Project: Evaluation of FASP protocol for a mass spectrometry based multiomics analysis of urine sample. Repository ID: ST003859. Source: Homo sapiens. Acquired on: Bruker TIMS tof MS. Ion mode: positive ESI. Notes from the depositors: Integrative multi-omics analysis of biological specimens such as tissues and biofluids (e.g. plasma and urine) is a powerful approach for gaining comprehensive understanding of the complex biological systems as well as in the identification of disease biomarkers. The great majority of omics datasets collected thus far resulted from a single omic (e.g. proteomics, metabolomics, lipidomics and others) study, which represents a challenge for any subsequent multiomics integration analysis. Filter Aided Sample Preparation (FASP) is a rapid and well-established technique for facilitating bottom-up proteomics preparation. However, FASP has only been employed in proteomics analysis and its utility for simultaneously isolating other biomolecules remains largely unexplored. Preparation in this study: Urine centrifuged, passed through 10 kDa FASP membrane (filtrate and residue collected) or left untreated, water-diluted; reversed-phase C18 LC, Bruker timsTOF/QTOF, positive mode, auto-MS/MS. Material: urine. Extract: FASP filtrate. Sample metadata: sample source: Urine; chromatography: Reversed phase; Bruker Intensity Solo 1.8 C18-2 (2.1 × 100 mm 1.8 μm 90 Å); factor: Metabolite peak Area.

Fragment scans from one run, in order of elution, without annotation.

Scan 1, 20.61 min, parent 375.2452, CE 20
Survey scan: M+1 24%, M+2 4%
# m/z	intensidade
52.9993	1
173.1135	1
249.1053	1
375.2455	100

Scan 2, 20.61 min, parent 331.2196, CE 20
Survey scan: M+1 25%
# m/z	intensidade
58.0642	94
107.9311	9
190.1546	9
205.0426	52
284.8011	9
294.0794	9
307.2473	9
331.2195	100

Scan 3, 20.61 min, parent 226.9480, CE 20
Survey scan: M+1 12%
# m/z	intensidade
46.9184	100
50.9774	100
57.2006	100
57.8491	100
69.6843	100
71.2597	100
118.5711	100
142.5348	100
158.3468	100
205.1669	100

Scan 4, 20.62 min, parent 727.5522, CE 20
# m/z	intensidade
46.0645	100
175.1463	16
241.1916	20
293.2037	16
357.2014	21
358.2041	19
359.2141	42
360.2175	14
361.2238	32
363.2073	14
383.3227	16
559.3983	16
725.5353	26
727.5545	77

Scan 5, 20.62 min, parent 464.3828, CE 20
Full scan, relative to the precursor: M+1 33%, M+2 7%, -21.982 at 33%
# m/z	intensidade
358.1425	1
404.2329	1
464.3834	100

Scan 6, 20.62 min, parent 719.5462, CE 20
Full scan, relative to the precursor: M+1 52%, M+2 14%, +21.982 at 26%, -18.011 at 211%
# m/z	intensidade
133.0839	6
133.1032	8
225.1054	6
317.2037	6
329.1630	6
348.1825	7
349.1954	31
349.2325	9
351.2099	38
352.2134	17
353.2247	38
369.3481	9
717.5359	37
719.5447	100

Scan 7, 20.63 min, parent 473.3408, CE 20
# m/z	intensidade
46.0620	23
46.0748	24
140.0091	4
162.0463	14
199.9883	4
201.7861	4
207.9386	4
245.8072	4
305.1491	19
371.2316	14
413.1355	15
424.3917	12
426.3833	11
473.3383	100

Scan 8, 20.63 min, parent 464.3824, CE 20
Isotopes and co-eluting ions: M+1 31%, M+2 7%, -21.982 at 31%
# m/z	intensidade
60.0442	1
377.1937	1
464.3817	100

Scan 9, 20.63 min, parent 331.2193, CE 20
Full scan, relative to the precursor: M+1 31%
# m/z	intensidade
41.0379	27
90.9729	5
107.8935	5
129.1586	5
131.0518	5
143.9795	5
175.9856	5
195.9547	5
240.2670	23
276.2458	5
331.2186	100

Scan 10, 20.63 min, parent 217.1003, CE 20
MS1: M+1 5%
# m/z	intensidade
64.9295	40
107.0578	56
180.9746	11
200.1949	42
217.1031	100

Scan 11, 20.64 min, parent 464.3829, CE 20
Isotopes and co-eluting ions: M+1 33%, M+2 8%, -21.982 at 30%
# m/z	intensidade
111.0405	1
156.0724	1
199.2063	1
385.2970	1
464.3834	100

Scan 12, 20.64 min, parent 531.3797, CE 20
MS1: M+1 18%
# m/z	intensidade
46.0649	12
75.8941	2
86.0002	7
137.1524	2
167.0835	7
180.1338	6
190.2240	2
299.9682	2
464.3818	21
484.4711	3
503.3083	9
503.3378	4
529.5468	6
531.3777	100

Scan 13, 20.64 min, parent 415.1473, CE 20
# m/z	intensidade
70.0614	4
102.0677	4
116.0512	11
121.1002	20
142.9371	100
144.9317	16
172.1139	8
211.9583	7
229.9771	11
250.0741	13
297.2740	9
302.1389	12
413.3219	11
415.1447	29

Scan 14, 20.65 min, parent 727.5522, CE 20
# m/z	intensidade
46.0647	100
46.0706	43
47.0670	19
85.9959	13
129.9853	19
205.0768	18
287.1106	15
339.1883	20
357.1962	30
535.3536	17
719.8567	16
725.5367	43
725.5667	13
727.5540	99

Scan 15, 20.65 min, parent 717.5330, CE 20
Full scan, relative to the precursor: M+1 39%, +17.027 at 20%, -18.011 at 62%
# m/z	intensidade
46.0677	10
153.0500	8
253.2504	7
270.2439	7
335.2135	13
349.1929	42
349.2294	11
351.2088	36
365.1512	7
461.3178	9
593.4421	9
699.5294	7
715.5375	10
717.5328	100

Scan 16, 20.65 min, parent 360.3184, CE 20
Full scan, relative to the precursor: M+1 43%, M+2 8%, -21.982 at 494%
# m/z	intensidade
59.9907	45
80.8780	11
88.0206	60
90.9770	65
115.9264	11
135.9768	11
135.9970	72
213.2713	11
214.8349	11
229.9583	72
256.1651	11
259.1880	50
323.3322	11
360.3168	100

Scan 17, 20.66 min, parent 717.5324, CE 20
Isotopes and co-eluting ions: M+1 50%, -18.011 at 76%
# m/z	intensidade
221.1120	8
247.2387	11
317.1973	8
318.2093	8
331.1825	9
349.1945	42
349.2319	12
350.1950	10
351.2106	60
352.2128	12
493.3856	8
715.5151	13
715.5357	16
717.5336	100

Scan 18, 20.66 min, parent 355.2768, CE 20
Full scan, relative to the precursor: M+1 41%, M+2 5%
# m/z	intensidade
43.9826	9
45.9396	4
58.0648	50
59.0677	22
142.9364	10
180.1762	4
218.0583	4
240.2258	5
290.8110	4
325.3590	4
325.6766	4
336.1060	4
352.9377	4
355.2760	100

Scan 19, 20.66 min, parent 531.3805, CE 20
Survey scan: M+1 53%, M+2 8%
# m/z	intensidade
60.0588	22
197.9753	12
201.0483	11
204.1821	20
219.1272	3
244.1393	3
246.9371	3
264.3241	3
287.0654	3
292.0130	3
319.2193	14
464.4355	10
465.3867	14
531.3802	100

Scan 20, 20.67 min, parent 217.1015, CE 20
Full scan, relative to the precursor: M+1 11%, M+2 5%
# m/z	intensidade
62.9814	37
86.0524	8
92.9837	8
128.0180	8
139.0919	8
177.1317	41
217.0997	100

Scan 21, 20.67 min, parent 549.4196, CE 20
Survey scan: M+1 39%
# m/z	intensidade
94.9828	3
116.0212	3
117.0902	13
130.1586	11
161.1282	12
164.9103	13
181.0827	26
299.3451	15
392.2202	8
465.2337	7
472.1014	6
507.2704	4
547.3882	10
549.4213	100

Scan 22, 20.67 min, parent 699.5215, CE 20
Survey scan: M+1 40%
# m/z	intensidade
159.1137	9
221.1113	7
331.1830	7
332.1852	11
333.1985	100
334.2014	10
335.2153	29
356.2793	6
369.3442	14
370.3500	10
371.3494	7
610.7084	8
697.5510	8
699.5217	66

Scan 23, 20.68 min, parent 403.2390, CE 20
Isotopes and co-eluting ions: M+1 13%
# m/z	intensidade
55.9899	1
197.1512	1
197.8602	1
210.0198	1
226.9509	7
246.7346	1
273.3278	1
307.0325	1
313.7891	1
327.8984	1
345.4133	1
352.4359	1
359.0763	1
403.2399	100

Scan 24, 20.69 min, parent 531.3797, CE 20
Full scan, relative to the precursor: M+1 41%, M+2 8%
# m/z	intensidade
47.9272	1
54.0407	1
61.9565	1
221.9679	5
295.0991	2
327.2210	7
329.2344	7
349.1799	3
374.3485	3
441.3112	8
464.3851	20
465.3931	5
482.1568	8
531.3770	100

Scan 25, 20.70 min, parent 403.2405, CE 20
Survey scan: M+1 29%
# m/z	intensidade
71.9593	1
90.8770	1
160.8626	1
163.1674	3
172.0711	1
223.9227	1
251.8366	1
262.0726	1
262.7626	1
266.9626	1
278.1089	1
350.1087	1
355.6772	1
403.2412	100

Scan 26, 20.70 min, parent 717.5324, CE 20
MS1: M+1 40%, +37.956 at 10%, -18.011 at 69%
# m/z	intensidade
147.1179	16
205.1176	12
317.1995	12
333.1947	18
347.1815	27
349.1921	44
349.2308	41
350.1947	21
351.2103	38
352.2113	14
353.2237	23
463.3015	13
715.5210	20
717.5350	100

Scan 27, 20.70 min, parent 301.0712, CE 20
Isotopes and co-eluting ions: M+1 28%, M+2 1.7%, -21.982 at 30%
# m/z	intensidade
41.0390	100
42.0247	79
78.9029	15
108.8753	15
202.9151	15
283.0875	63
283.1697	52
295.7042	15

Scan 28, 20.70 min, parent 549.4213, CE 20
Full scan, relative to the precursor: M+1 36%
# m/z	intensidade
46.0641	30
121.0973	19
133.1004	20
147.1137	19
164.9191	77
181.0821	16
182.9293	25
195.0383	17
232.9081	34
279.0878	16
298.3420	18
436.8816	19
502.3467	19
549.4213	100

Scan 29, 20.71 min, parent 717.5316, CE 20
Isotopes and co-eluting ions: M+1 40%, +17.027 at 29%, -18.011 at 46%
# m/z	intensidade
149.1316	8
184.0701	10
223.0908	10
275.1208	9
317.2039	17
347.1758	15
349.1938	34
349.2287	24
351.2122	24
523.3924	8
697.5101	11
715.4658	9
715.5242	15
717.5359	100

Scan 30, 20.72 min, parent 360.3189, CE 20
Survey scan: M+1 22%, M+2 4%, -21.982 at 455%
# m/z	intensidade
59.9914	53
88.0205	57
91.9831	7
105.9142	7
144.1871	7
185.1938	7
203.1429	26
215.7897	7
217.1379	7
247.1718	7
289.8683	7
351.1801	7
360.3171	100

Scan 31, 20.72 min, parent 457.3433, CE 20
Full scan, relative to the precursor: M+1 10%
# m/z	intensidade
69.0560	5
145.0355	28
173.8570	5
191.8925	5
204.0451	5
204.9801	5
205.0747	5
238.2446	5
246.0685	5
275.1068	8
289.1677	5
323.1153	19
415.1389	13
457.3449	100

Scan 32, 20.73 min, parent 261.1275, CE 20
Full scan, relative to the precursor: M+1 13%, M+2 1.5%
# m/z	intensidade
46.0635	14
92.0555	3
103.8539	3
231.9524	3
261.1277	100

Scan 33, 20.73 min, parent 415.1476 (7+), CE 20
# m/z	intensidade
45.0344	37
53.0539	7
57.0686	15
59.9901	49
72.0447	43
116.0503	25
142.9368	63
172.1141	40
247.1915	51
253.2056	20
331.1363	35
417.0419	17
417.2245	21
417.2543	100

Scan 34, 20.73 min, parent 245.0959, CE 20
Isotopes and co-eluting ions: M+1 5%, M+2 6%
# m/z	intensidade
71.9833	15
81.9886	17
91.0419	15
106.8512	15
107.1113	15
168.0864	15
176.8541	15
245.0957	100

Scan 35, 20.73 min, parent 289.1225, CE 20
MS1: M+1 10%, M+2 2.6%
# m/z	intensidade
64.0865	67
71.0211	9
74.0582	39
78.9657	9
89.0776	37
177.1217	9
270.1049	10
272.9587	35
289.1211	100

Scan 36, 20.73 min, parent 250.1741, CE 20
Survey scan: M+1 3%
# m/z	intensidade
60.0417	100
62.9810	80
85.0363	22
90.0369	22
91.9711	22
93.0899	22
163.8083	22
214.7658	22

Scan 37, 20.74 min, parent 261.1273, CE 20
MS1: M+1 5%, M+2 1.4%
# m/z	intensidade
41.9074	3
47.9348	3
97.8751	3
176.0902	17
183.2185	3
193.2491	3
208.1789	3
214.2318	3
261.1292	100

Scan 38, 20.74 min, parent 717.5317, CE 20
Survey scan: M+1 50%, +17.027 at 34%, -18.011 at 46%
# m/z	intensidade
149.0182	14
331.1841	22
333.1990	15
349.1931	67
349.2314	22
350.1962	17
351.2096	66
351.2297	17
352.2193	22
353.2306	14
369.3345	13
575.4390	17
715.9866	17
717.5380	100

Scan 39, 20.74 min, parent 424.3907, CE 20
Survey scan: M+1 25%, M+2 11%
# m/z	intensidade
57.0689	17
82.9320	3
96.1012	3
115.9670	3
131.9060	3
136.1235	3
156.0743	14
158.1298	13
227.1774	14
357.1432	9
358.1631	8
365.2086	11
368.1721	14
424.3888	100

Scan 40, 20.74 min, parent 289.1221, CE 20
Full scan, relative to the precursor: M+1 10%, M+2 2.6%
# m/z	intensidade
79.0188	6
90.0011	6
142.0810	6
180.0774	22
257.0513	6
270.9993	6
289.1220	100

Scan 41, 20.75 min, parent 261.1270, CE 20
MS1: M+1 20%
# m/z	intensidade
41.9807	3
62.9824	19
84.0983	3
98.0836	3
109.8450	3
137.8656	3
144.0399	3
159.8952	3
192.1712	3
200.2058	11
261.1282	100

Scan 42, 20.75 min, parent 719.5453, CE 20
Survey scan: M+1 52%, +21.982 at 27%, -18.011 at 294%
# m/z	intensidade
40.9611	15
59.0581	12
147.1136	14
148.1200	12
313.0826	12
335.2168	29
347.1827	12
349.1925	65
349.2289	14
351.2094	71
353.2271	26
717.5344	91
717.5619	34
719.5474	100

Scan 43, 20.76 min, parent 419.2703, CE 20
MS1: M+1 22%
# m/z	intensidade
41.9583	1
66.0065	3
68.9620	1
72.0860	2
91.8897	1
105.9029	1
109.1034	1
137.0051	1
141.0376	1
168.1517	1
170.9226	1
184.8817	1
317.1749	2
419.2715	100

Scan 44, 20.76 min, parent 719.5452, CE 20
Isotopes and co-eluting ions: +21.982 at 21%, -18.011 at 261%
# m/z	intensidade
59.0640	15
67.0527	10
95.0977	10
150.1350	10
257.2225	16
333.2001	10
335.2102	10
349.1946	31
349.2290	23
350.1962	15
351.2096	52
353.2234	40
717.5334	36
719.5450	100

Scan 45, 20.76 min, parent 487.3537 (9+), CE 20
# m/z	intensidade
45.0320	11
47.0681	13
57.0700	13
73.0471	10
154.1578	11
158.1327	31
176.1447	21
424.3909	100
425.3884	25
425.4148	10
426.3940	19
442.4038	13
443.4025	14
487.3548	67

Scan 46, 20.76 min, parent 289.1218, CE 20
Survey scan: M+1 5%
# m/z	intensidade
41.0377	23
60.0915	6
135.8284	6
142.0660	6
161.9969	6
275.0976	6
289.1216	100

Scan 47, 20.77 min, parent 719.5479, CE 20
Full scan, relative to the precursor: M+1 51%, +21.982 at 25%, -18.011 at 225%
# m/z	intensidade
59.0592	8
147.1132	15
184.0723	7
349.1965	17
349.2279	16
350.1971	15
350.2309	7
351.2123	67
352.2149	23
353.2254	17
717.5101	7
717.5381	64
717.5831	11
719.5452	100

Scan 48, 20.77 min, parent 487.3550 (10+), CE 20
# m/z	intensidade
41.0372	10
46.0651	43
75.0244	6
142.1017	8
158.1354	10
168.1720	11
194.1875	10
424.3891	73
424.4286	9
425.3958	27
442.4031	23
443.4026	24
487.3539	100
489.3411	6

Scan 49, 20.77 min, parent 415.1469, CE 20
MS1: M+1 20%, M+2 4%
# m/z	intensidade
57.0700	29
59.9883	21
105.9207	4
125.0759	4
142.8314	4
142.9351	100
150.9687	4
172.1115	44
175.1342	23
208.8212	4
215.0515	4
260.3022	4
302.1395	20
415.1453	12

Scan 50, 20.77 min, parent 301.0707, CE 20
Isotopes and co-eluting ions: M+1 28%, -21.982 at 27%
# m/z	intensidade
50.0235	26
71.0831	80
178.1183	100
180.9577	26
212.8721	26
230.9577	26
239.2548	26
301.0711	94

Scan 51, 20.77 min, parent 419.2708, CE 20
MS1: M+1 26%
# m/z	intensidade
43.0539	2
46.0644	3
57.0693	6
60.0441	2
67.0204	2
83.0076	2
149.0209	3
150.0237	2
151.0609	2
216.9250	2
293.1310	2
419.2707	100

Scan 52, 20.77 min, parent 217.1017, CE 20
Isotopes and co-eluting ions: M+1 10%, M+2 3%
# m/z	intensidade
45.8800	90
46.2491	90
51.4926	90
52.6472	90
55.1860	90
63.7596	90
74.4660	90
82.1495	90
93.0807	90
95.3800	90
157.3733	90
168.4922	90
184.2838	90
191.1768	100

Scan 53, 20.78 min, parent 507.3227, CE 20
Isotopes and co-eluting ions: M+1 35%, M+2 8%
# m/z	intensidade
43.0545	14
112.1251	2
122.8918	2
142.0608	10
150.0162	2
179.9632	2
184.1044	8
197.0765	9
263.1534	7
283.2361	9
460.3039	6
460.3617	9
505.2076	8
507.3217	100

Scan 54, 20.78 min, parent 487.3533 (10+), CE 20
# m/z	intensidade
46.0638	40
75.0272	24
111.1135	12
138.0723	11
158.1334	19
159.1306	12
176.1440	22
291.2315	16
424.3912	100
425.3929	47
442.4018	47
443.4028	21
444.4002	12
487.3549	86

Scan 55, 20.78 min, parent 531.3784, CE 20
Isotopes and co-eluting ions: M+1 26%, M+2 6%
# m/z	intensidade
46.0656	14
116.1295	3
120.8513	3
123.8975	3
151.1270	3
228.9718	10
237.8687	3
288.9460	7
377.1345	13
463.1480	8
464.3851	25
465.3944	9
529.4373	4
531.3792	100

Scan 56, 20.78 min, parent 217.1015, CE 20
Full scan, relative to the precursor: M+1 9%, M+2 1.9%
# m/z	intensidade
99.9855	100
117.0698	100
138.1444	100
151.9823	100
184.8817	100
205.2457	100

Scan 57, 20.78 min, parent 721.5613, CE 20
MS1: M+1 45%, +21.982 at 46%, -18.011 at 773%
# m/z	intensidade
59.0591	21
59.0665	14
60.0417	12
60.0553	11
187.1456	14
189.1609	11
226.1102	11
351.2080	68
352.2111	29
353.2250	54
719.4811	11
719.5472	100
719.5812	12
721.5620	82

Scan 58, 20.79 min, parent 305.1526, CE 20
# m/z	intensidade
43.0538	70
50.5228	6
58.0647	55
60.0415	82
70.2075	6
80.2939	6
91.0538	21
95.2772	6
106.5914	6
110.4133	9
124.0833	27
212.2330	25
213.2718	16
305.1517	100

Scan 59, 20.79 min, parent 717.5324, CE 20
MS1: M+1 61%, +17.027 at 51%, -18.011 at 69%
# m/z	intensidade
135.1169	17
237.1052	14
263.2341	16
335.2148	31
347.1767	19
349.1931	66
349.2282	22
350.1950	27
351.2111	35
650.9957	13
686.9405	18
696.4368	13
715.5092	14
717.5345	100

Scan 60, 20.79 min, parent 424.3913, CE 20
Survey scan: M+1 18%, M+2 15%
# m/z	intensidade
43.0531	40
61.9132	4
93.8588	4
95.0901	4
158.1333	11
188.8392	4
198.9051	4
208.7666	4
239.1475	17
241.9390	4
250.2428	4
280.2255	4
281.8064	4
424.3905	100

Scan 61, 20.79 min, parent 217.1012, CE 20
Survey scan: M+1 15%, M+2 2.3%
# m/z	intensidade
71.9593	12
128.0592	31
157.9258	12
217.1000	100

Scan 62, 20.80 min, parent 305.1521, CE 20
# m/z	intensidade
40.9443	3
42.3562	3
47.5016	3
56.8374	3
58.0644	38
64.3231	3
91.0059	3
91.0538	15
92.0647	16
92.7853	9
152.3662	3
159.0814	3
212.2363	28
305.1543	100

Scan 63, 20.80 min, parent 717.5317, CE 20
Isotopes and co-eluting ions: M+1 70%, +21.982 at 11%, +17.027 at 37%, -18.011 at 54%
# m/z	intensidade
149.1317	7
184.0724	8
285.2464	8
317.2062	8
335.2766	10
349.1927	43
349.2310	10
351.2099	29
352.2122	8
573.4728	8
715.4977	9
715.5196	8
715.5420	14
717.5335	100

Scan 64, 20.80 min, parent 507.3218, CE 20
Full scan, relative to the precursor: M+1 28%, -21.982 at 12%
# m/z	intensidade
71.0835	7
77.0045	2
171.0594	18
192.1020	11
200.0993	4
215.0862	7
240.1213	6
254.1492	8
287.0497	8
337.1925	7
356.2308	6
402.1494	10
439.1373	4
507.3236	100

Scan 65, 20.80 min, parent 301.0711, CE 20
# m/z	intensidade
45.0320	90
109.5520	23
134.0796	100
141.7901	42
154.4218	23
250.0837	23
256.2581	25
296.6130	23
301.0714	65

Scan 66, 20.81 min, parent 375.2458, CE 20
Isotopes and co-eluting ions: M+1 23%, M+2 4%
# m/z	intensidade
41.0378	1
52.9990	1
57.0699	2
150.1298	1
249.1058	1
288.2603	1
297.2383	1
315.1524	1
347.2032	1
375.2447	100

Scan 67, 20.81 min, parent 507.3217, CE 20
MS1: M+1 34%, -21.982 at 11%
# m/z	intensidade
62.9826	4
76.9632	3
111.0393	12
151.9648	5
155.0632	10
160.8626	3
172.8596	3
284.9738	7
369.0853	4
371.1594	24
416.1796	12
421.2132	18
491.4355	9
507.3213	100

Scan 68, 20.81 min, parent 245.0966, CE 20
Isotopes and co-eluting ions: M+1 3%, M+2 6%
# m/z	intensidade
128.0000	63
156.0354	20
156.9831	20
187.0078	20
213.2417	100
238.0626	20
245.0986	74

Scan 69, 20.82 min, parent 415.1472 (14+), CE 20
# m/z	intensidade
45.0312	74
88.0204	93
105.0697	56
129.9855	59
144.9331	49
163.0449	62
172.1112	100
194.0100	66
302.1387	77
309.0800	51
358.1267	56
417.2540	56
417.3022	80
418.0352	62

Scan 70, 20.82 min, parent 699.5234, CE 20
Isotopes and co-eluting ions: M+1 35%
# m/z	intensidade
123.1147	13
175.1485	10
221.1091	9
237.1542	10
317.2044	16
331.1863	24
332.1884	19
333.1989	100
334.2024	32
335.2140	36
369.3077	14
369.3484	55
370.3534	14
699.5224	67

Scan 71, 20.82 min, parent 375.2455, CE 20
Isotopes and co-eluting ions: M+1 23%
# m/z	intensidade
86.1065	1
132.1008	1
305.1713	1
327.1727	1
375.2458	100

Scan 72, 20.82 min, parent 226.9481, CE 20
# m/z	intensidade
41.0087	20
42.0328	75
49.0919	20
88.1633	20
95.0854	100
117.1752	20
122.5157	20
125.5157	20
149.9392	20
168.6779	20
168.7391	20
185.3778	20
203.5604	20

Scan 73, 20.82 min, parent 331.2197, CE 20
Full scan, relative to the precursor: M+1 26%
# m/z	intensidade
58.0644	100
134.0883	11
153.9027	11
159.0897	42
235.8609	11
241.2626	68
265.9793	42
323.3436	11
331.2162	46

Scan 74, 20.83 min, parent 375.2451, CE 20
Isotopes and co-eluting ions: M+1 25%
# m/z	intensidade
157.0603	2
324.0823	2
375.2453	100

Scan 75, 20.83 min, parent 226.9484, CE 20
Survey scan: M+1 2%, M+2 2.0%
# m/z	intensidade
41.0378	100
113.9716	26
134.9962	26
174.0063	26
199.9883	26

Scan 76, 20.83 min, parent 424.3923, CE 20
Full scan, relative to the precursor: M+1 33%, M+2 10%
# m/z	intensidade
55.0542	14
75.0259	22
162.9585	3
179.8262	3
180.1927	16
183.1249	3
229.8841	3
285.9427	3
287.9235	3
290.9182	3
297.8866	3
308.3751	3
338.0130	17
424.3949	100

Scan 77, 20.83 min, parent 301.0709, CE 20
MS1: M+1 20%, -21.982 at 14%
# m/z	intensidade
60.0487	100
69.0690	82
85.9983	98
119.0837	65
122.9790	15
146.0387	15
153.0499	15
256.2613	43
268.2328	15
301.0698	45

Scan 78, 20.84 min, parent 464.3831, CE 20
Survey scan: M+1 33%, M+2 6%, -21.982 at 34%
# m/z	intensidade
46.0652	2
165.1613	1
167.8516	1
185.1108	1
188.0683	1
339.1588	1
357.1435	1
399.1826	1
405.2141	1
464.3827	100

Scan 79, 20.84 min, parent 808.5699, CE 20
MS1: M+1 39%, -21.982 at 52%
# m/z	intensidade
85.1016	14
146.9799	100
184.0714	36
375.2074	12
491.2461	13
603.5300	11
623.4888	16
624.5001	30
625.5070	24
738.5383	12
747.4808	32
748.4777	15
806.5555	72
808.5763	29

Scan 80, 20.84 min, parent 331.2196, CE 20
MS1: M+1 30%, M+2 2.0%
# m/z	intensidade
58.0641	50
58.0719	80
62.9811	58
84.9957	12
91.0508	20
126.9390	12
163.8244	12
166.0995	12
196.0955	12
210.0198	12
240.2650	66
331.2211	100

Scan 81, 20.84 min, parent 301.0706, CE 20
# m/z	intensidade
43.6175	16
47.9032	16
55.0529	65
69.7158	16
70.6533	16
74.1516	16
81.5267	16
108.9867	47
131.4731	16
157.6534	16
161.2097	16
174.9197	16
180.3661	16
301.0721	100

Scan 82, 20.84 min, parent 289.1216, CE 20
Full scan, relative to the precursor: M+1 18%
# m/z	intensidade
43.0544	50
48.9686	9
61.0405	31
68.0488	38
107.9637	9
227.7633	9
234.1022	9
246.9717	9
267.0522	36
289.1216	100

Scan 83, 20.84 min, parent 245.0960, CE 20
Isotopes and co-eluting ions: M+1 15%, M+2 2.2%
# m/z	intensidade
84.9943	12
113.9851	12
130.0174	12
134.0629	12
153.9846	12
172.1107	38
178.9505	12
199.0889	51
202.0721	62
226.9244	12
232.9349	12
245.0964	100

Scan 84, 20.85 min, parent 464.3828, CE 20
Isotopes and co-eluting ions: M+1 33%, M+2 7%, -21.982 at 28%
# m/z	intensidade
337.1589	1
364.3907	1
372.3242	1
404.1375	1
464.3824	100

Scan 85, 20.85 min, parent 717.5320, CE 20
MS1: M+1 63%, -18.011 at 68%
# m/z	intensidade
40.9605	12
57.0322	15
317.2047	20
319.2271	8
331.1856	8
335.2044	9
345.2349	9
349.1942	42
351.2109	44
468.1063	8
606.4467	12
715.5250	9
715.5447	12
717.5347	100

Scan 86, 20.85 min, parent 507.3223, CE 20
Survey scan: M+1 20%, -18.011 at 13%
# m/z	intensidade
46.0653	13
46.0719	10
120.8375	2
155.0654	16
171.0598	17
171.2145	2
228.1388	14
352.2123	9
371.1579	13
371.2490	9
400.1544	10
449.1372	7
460.3521	11
507.3211	100

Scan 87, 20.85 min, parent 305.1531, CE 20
# m/z	intensidade
41.0387	16
58.0648	75
65.5796	3
88.2002	3
89.6585	3
91.0541	15
111.6380	3
125.7342	3
134.4690	3
175.7397	3
186.0632	3
212.2337	33
213.2328	8
305.1525	100

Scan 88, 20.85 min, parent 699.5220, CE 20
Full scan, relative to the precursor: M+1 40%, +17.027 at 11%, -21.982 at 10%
# m/z	intensidade
107.0838	6
123.1129	6
175.1423	8
253.1884	8
331.1452	7
331.1837	18
332.1877	6
333.2007	100
333.2214	12
334.2014	9
335.2159	46
369.3470	19
370.3543	7
699.5234	31

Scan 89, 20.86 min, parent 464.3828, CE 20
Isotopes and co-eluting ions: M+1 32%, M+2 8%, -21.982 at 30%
# m/z	intensidade
46.0642	2
90.9757	2
111.0390	1
199.0913	1
287.0222	1
357.1485	1
377.1434	1
393.0802	1
421.2895	1
464.3831	100

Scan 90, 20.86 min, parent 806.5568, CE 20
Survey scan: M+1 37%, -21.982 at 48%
# m/z	intensidade
46.0644	30
119.0836	11
121.0590	13
146.9794	73
184.0717	37
210.1126	15
247.0905	12
362.9228	12
603.5239	15
623.4965	43
625.5161	21
804.5046	12
804.5352	11
806.5557	100

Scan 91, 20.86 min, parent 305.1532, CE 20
# m/z	intensidade
52.5355	2
56.1311	2
58.0655	13
58.1076	2
73.1535	2
91.0522	15
106.0391	8
212.2359	13
212.2534	12
213.3353	5
213.7248	3
221.1026	12
297.8866	5
305.1525	100
